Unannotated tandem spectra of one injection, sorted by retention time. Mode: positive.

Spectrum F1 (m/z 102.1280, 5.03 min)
- 58.0674 4
- 60.0467 76
- 60.0836 37
- 74.0975 2
- 102.1292 100

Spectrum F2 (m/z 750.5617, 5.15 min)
- 184.0720 24
- 185.0769 1
- 413.2687 1
- 478.3269 3
- 496.3370 3
- 514.4594 2
- 545.4656 1
- 567.4377 6
- 638.4526 1
- 691.4306 9
- 697.5463 1
- 748.1603 1
- 748.2105 1
- 750.5614 100

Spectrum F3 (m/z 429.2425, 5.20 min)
- 128.9571 1
- 165.0907 5
- 295.1950 1
- 296.2945 1
- 310.2839 2
- 327.1787 1
- 332.8782 2
- 369.1261 1
- 380.3504 1
- 411.2912 3
- 429.2387 100

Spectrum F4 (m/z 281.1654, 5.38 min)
- 58.0757 2
- 84.0834 2
- 121.0257 10
- 122.0356 6
- 123.0321 3
- 149.0219 68
- 150.0253 93
- 151.0273 100
- 206.0903 7
- 207.0926 12
- 220.9187 2
- 281.1666 13

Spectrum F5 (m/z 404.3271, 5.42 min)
- 105.0703 2
- 283.2590 6
- 363.3418 18
- 404.3257 100

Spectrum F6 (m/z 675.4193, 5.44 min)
- 184.0719 19
- 284.3241 4
- 285.1660 2
- 285.3338 5
- 377.2554 4
- 397.2877 5
- 675.4222 100

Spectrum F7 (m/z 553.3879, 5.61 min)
- 263.1996 1
- 279.2786 2
- 280.2632 7
- 281.2943 1
- 282.2789 8
- 283.2791 2
- 297.2874 4
- 299.3029 2
- 313.1804 18
- 413.2689 1
- 495.2333 1
- 503.4535 2
- 535.5187 22
- 553.3891 100

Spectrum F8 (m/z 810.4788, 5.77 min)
- 146.9800 2
- 184.0713 8
- 185.0758 2
- 547.4693 1
- 569.4490 9
- 625.5182 34
- 627.5230 3
- 650.4380 2
- 666.4821 3
- 693.4456 12
- 725.5568 10
- 751.5053 4
- 752.5189 44
- 810.4802 100

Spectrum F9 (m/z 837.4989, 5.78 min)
- 569.4543 8
- 651.5349 13
- 652.4473 2
- 652.5366 100
- 693.4457 11
- 696.5089 3
- 752.5177 58
- 779.5328 4
- 837.4995 81

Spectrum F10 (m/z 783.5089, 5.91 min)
- 184.0729 26
- 185.0758 7
- 186.0763 4
- 542.4903 15
- 600.5053 3
- 666.4810 30
- 724.4966 6
- 725.5560 86
- 781.0225 3
- 783.5151 100

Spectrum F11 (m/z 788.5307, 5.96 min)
- 184.0726 8
- 361.2725 2
- 603.5336 64
- 647.5020 59
- 728.5183 3
- 730.5368 12
- 788.5286 100

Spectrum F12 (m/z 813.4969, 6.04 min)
- 341.3045 7
- 342.3070 5
- 545.4513 2
- 627.5324 11
- 628.5359 100
- 669.4440 6
- 728.5167 30

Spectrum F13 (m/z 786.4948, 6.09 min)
- 164.0081 2
- 184.0725 28
- 339.2867 1
- 545.4985 1
- 601.5198 5
- 645.4848 19
- 663.4990 1
- 669.4459 1
- 669.4960 1
- 728.5195 3
- 728.5746 6
- 743.4628 10
- 784.1073 1
- 786.5028 100

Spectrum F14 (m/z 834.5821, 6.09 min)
- 184.0721 26
- 207.9972 3
- 563.3568 6
- 576.3666 1
- 627.5342 1
- 632.4244 2
- 647.4514 4
- 649.5203 5
- 676.4507 4
- 679.4316 1
- 692.4435 2
- 747.4912 1
- 806.5721 2
- 834.5838 100

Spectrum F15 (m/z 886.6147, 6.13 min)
- 304.0215 1
- 621.4795 1
- 645.4833 1
- 669.5060 1
- 723.4424 3
- 727.5721 1
- 728.5724 1
- 745.4739 1
- 767.4778 2
- 769.4808 2
- 804.5485 8
- 826.5444 11
- 828.5519 5
- 886.6221 100

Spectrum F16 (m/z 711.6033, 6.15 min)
- 184.0753 1
- 522.5185 3
- 528.5318 13
- 652.5231 32
- 711.5977 100

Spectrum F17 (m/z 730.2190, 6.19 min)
- 184.0729 100
- 185.0762 4
- 522.5213 2
- 547.5148 3
- 671.5079 5
- 701.0303 3
- 705.5938 2
- 727.5705 3
- 728.1844 4

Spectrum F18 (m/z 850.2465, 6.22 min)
- 184.0734 5
- 281.0494 10
- 297.0800 5
- 341.0182 6
- 355.0700 47
- 371.1002 31
- 429.0872 14
- 445.1195 22
- 651.5320 8
- 665.5492 10
- 732.5490 10
- 763.4593 6
- 815.2144 10
- 850.2484 100

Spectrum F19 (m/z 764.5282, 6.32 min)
- 579.5335 100
- 623.5020 64
- 764.5311 85

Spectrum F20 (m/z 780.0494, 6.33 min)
- 146.9818 12
- 184.0732 2
- 575.5016 20
- 597.4843 77
- 721.4768 100
- 778.0359 5

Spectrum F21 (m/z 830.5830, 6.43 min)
- 146.9810 4
- 625.5184 8
- 647.5002 93
- 771.4928 100
- 827.8873 3

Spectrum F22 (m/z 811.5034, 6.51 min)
- 184.0731 100
- 185.0768 27
- 186.0776 17
- 626.5175 4
- 808.9811 5
- 811.5038 93

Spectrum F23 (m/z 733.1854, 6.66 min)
- 184.0727 100
- 185.0759 18
- 550.5018 3
- 579.5327 3
- 591.5293 3
- 592.5331 5

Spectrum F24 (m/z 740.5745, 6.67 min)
- 184.0726 1
- 313.2752 1
- 425.2632 2
- 478.3250 2
- 484.3396 3
- 551.5028 14
- 557.5096 4
- 599.5044 16
- 681.5034 7
- 681.5300 1
- 738.1695 1
- 740.5766 100

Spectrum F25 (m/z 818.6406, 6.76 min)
- 184.0731 29
- 339.2893 4
- 677.5492 91
- 760.5831 100
- 784.5737 2

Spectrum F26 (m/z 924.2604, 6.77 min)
- 223.0620 3
- 266.9974 5
- 281.0479 6
- 297.0847 4
- 341.0156 7
- 355.0677 29
- 371.0997 27
- 429.0900 24
- 445.1188 17
- 503.1055 5
- 651.1502 5
- 782.5650 8
- 889.2233 14
- 924.2684 100

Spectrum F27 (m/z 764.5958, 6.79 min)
- 184.0726 14
- 185.0757 7
- 186.0767 7
- 187.0799 2
- 579.5332 10
- 623.5002 1
- 721.4765 1
- 762.1431 1
- 764.5958 100

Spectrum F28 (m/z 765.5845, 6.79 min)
- 164.0075 2
- 184.0723 34
- 185.0762 18
- 186.0763 27
- 187.0805 8
- 188.0842 4
- 577.5187 5
- 579.5340 11
- 580.5380 100
- 602.5322 2
- 624.5053 15
- 625.5190 2
- 722.4809 9
- 763.1234 3

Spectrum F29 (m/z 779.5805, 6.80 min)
- 419.2565 7
- 478.3273 100
- 479.3265 16
- 504.3426 90
- 505.3516 14
- 510.3121 9
- 577.5168 35
- 578.5247 14
- 638.4301 24
- 638.9347 13
- 651.4385 29
- 651.9406 15
- 772.5165 15
- 777.0566 11

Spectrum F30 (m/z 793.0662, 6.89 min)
- 651.5336 18
- 652.5375 100
- 793.0677 2

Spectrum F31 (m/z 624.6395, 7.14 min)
- 88.1133 39
- 281.2946 2
- 282.2796 3
- 299.3051 2
- 537.5351 12
- 624.6407 100

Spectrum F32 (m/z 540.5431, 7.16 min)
- 256.2605 1
- 266.2820 1
- 281.2937 4
- 282.2789 5
- 282.2954 8
- 283.2814 26
- 284.2847 29
- 285.2876 9
- 299.3027 2
- 300.3094 7
- 301.3119 9
- 302.3104 5
- 522.5264 5
- 540.5424 100

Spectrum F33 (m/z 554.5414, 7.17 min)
- 264.2675 5
- 265.2712 9
- 266.2745 5
- 281.2950 23
- 282.2788 52
- 299.3058 25
- 518.5184 2
- 536.5302 21
- 537.5357 100
- 543.5397 2
- 554.5416 3

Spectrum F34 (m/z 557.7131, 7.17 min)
- 265.2735 6
- 282.2773 80
- 282.2978 12
- 283.2806 47
- 284.2826 40
- 284.3009 14
- 285.2870 22
- 299.3052 14
- 300.3093 7
- 301.3132 29
- 302.3212 15
- 509.5172 30
- 539.5270 22
- 540.5434 100

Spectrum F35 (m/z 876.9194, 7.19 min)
- 340.3939 100
- 537.5356 14
- 876.9222 98

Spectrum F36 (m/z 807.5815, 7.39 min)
- 184.0725 5
- 185.0759 2
- 504.3438 11
- 505.3444 2
- 506.3594 9
- 605.5490 5
- 606.5519 2
- 624.5671 2
- 665.4532 4
- 665.9550 2
- 748.5604 3
- 767.4933 1
- 789.6210 2
- 807.5879 100

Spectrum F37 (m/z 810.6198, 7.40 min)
- 146.9812 13
- 184.0725 4
- 605.5499 23
- 627.5321 68
- 751.5246 100
- 807.9840 5

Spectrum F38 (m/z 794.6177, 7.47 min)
- 164.0077 5
- 451.2783 1
- 504.3420 1
- 510.3539 1
- 605.5505 13
- 606.5465 1
- 611.5570 4
- 631.5663 6
- 653.5483 16
- 671.5598 1
- 735.5522 7
- 751.5238 11
- 792.0334 1
- 794.6224 100

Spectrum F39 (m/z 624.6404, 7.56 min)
- 88.1132 36
- 281.2961 1
- 282.2801 2
- 299.3051 2
- 383.1375 2
- 439.2027 7
- 495.2648 26
- 537.5338 12
- 551.3275 21
- 607.3886 60
- 624.6397 100

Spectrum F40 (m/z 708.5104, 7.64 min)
- 439.2002 3
- 495.2665 17
- 551.3272 25
- 607.3905 34
- 663.4536 63
- 708.5102 100

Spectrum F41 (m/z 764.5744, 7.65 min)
- 102.1284 19
- 184.0725 4
- 185.0759 1
- 186.0780 1
- 495.2633 2
- 551.3257 3
- 579.5322 3
- 607.3891 5
- 663.4521 13
- 764.5746 100

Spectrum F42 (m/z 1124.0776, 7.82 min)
- 559.5167 78
- 587.5480 83
- 652.6019 2
- 1124.0773 100

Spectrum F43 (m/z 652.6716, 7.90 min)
- 88.1134 42
- 282.2785 1
- 299.3055 1
- 310.3100 1
- 327.3371 1
- 565.5652 14
- 650.5673 1
- 652.6708 100

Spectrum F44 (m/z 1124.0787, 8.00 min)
- 559.5164 70
- 587.5477 78
- 1124.0767 100

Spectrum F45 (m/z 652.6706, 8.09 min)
- 88.1132 40
- 282.2791 1
- 309.3267 1
- 310.3117 1
- 565.5656 12
- 652.6708 100

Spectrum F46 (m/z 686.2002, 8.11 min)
- 221.0838 4
- 223.0795 5
- 266.9998 3
- 341.0182 6
- 342.0161 4
- 343.0177 10
- 355.0708 3
- 357.0696 5
- 429.0901 10
- 430.0931 7
- 431.0867 15
- 644.5359 3
- 683.9881 3
- 686.2033 100

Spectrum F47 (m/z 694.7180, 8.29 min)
- 60.0827 1
- 102.1278 25
- 309.2773 2
- 309.3227 2
- 310.3086 4
- 311.2920 1
- 327.3354 3
- 579.5333 31
- 593.5963 30
- 594.6102 1
- 631.5452 1
- 694.7173 100

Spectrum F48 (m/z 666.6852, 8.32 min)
- 74.0979 7
- 102.1278 23
- 282.2788 2
- 299.3065 2
- 309.2787 2
- 309.3266 3
- 310.3091 4
- 311.2943 7
- 327.3361 4
- 565.5665 15
- 593.5962 16
- 631.5568 4
- 649.5646 2
- 666.6876 100

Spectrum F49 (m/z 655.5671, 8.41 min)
- 88.1123 2
- 173.1347 1
- 299.2719 1
- 339.2861 1
- 339.3049 1
- 355.2804 1
- 356.2910 1
- 373.3112 2
- 567.5693 2
- 568.5737 1
- 599.5406 1
- 615.5797 27
- 653.5952 1
- 655.5648 100

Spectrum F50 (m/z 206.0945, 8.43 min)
- 64.9299 7
- 78.9540 5
- 105.9525 13
- 122.0318 20
- 123.9630 9
- 134.0968 6
- 149.0235 41
- 150.0266 100
- 163.1221 33
- 164.1187 10
- 164.9592 29
- 165.0026 7
- 171.0624 10
- 192.9599 34

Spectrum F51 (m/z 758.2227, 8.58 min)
- 147.0647 2
- 207.0306 1
- 221.0836 4
- 281.0506 16
- 295.1020 1
- 299.0606 4
- 326.9646 1
- 341.0174 7
- 355.0693 6
- 359.0270 2
- 415.0360 6
- 429.0868 10
- 503.1067 14
- 758.2213 100

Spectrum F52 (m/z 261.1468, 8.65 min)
- 98.9755 100
- 99.9784 18
- 140.0003 44
- 140.9563 15
- 141.0048 25
- 158.0108 23
- 158.9254 12
- 158.9990 16
- 159.0300 16
- 160.0384 35
- 177.0397 19
- 200.0607 13
- 201.0642 26
- 220.0912 14

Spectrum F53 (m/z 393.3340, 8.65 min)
- 57.0728 4
- 71.0880 14
- 72.0897 4
- 81.0717 5
- 95.0874 7
- 121.1028 5
- 149.0228 35
- 150.0264 49
- 151.0298 27
- 168.0396 4
- 169.0382 6
- 281.1642 5
- 375.3991 5
- 393.3365 100

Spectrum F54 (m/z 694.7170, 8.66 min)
- 102.1277 19
- 309.3227 3
- 310.3066 2
- 327.3358 1
- 395.3260 1
- 575.5037 1
- 579.5342 36
- 593.5966 13
- 603.5423 1
- 659.5822 11
- 676.6581 3
- 677.5983 2
- 684.6272 2
- 694.7172 100

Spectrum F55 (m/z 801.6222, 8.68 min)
- 184.0721 3
- 522.5966 14
- 523.5992 28
- 545.3844 1
- 642.6524 1
- 741.4271 1
- 741.5673 1
- 741.7107 1
- 742.4938 1
- 759.3672 1
- 783.6750 1
- 801.6211 100

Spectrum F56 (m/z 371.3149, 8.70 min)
- 73.0487 17
- 129.0539 100
- 147.0657 26
- 241.1784 23
- 259.1897 12
- 266.9972 63
- 268.9750 24
- 281.0486 13
- 285.0066 12
- 299.0721 12
- 301.3272 11
- 355.0681 91
- 356.2227 13
- 371.3147 79

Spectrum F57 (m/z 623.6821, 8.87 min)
- 59.0622 34
- 88.1129 24
- 310.3095 5
- 310.3270 4
- 311.3133 10
- 312.3137 6
- 338.3603 6
- 339.3456 8
- 340.3482 6
- 536.5760 100
- 565.5612 11
- 605.6163 4
- 621.6330 4
- 623.6794 43

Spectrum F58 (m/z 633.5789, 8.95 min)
- 237.2379 2
- 252.2662 6
- 253.2724 5
- 264.2688 66
- 265.2711 42
- 282.2804 10
- 283.2809 8
- 354.4129 13
- 355.4132 14
- 368.3850 3
- 603.6245 8
- 615.6301 12
- 631.5980 3
- 633.5804 100

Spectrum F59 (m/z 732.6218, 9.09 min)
- 120.9937 6
- 184.0725 23
- 193.0150 6
- 211.0264 1
- 251.2793 2
- 373.2759 6
- 453.5286 2
- 463.3112 6
- 575.4999 4
- 630.5422 3
- 648.5470 5
- 674.6369 3
- 715.5906 22
- 732.6232 100

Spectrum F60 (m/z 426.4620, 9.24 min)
- 188.2028 1
- 254.2859 7
- 255.2910 3
- 256.3000 3
- 272.2939 11
- 284.3335 1
- 409.3404 2
- 426.4655 100

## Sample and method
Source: Homo sapiens
Treatment: oleic acid
Medium: delipidated serum DMEM
Time: 24 h
Genotype: GCKR knockdown
Method: QTOF positive mode
Material: cells
Dose: 200 uM
Strain: Huh7 Lok cell line
Dataset: Metabolomics Workbench ST000685 - GNPS - Lipidomics analysis for human liver cell lines
Accession: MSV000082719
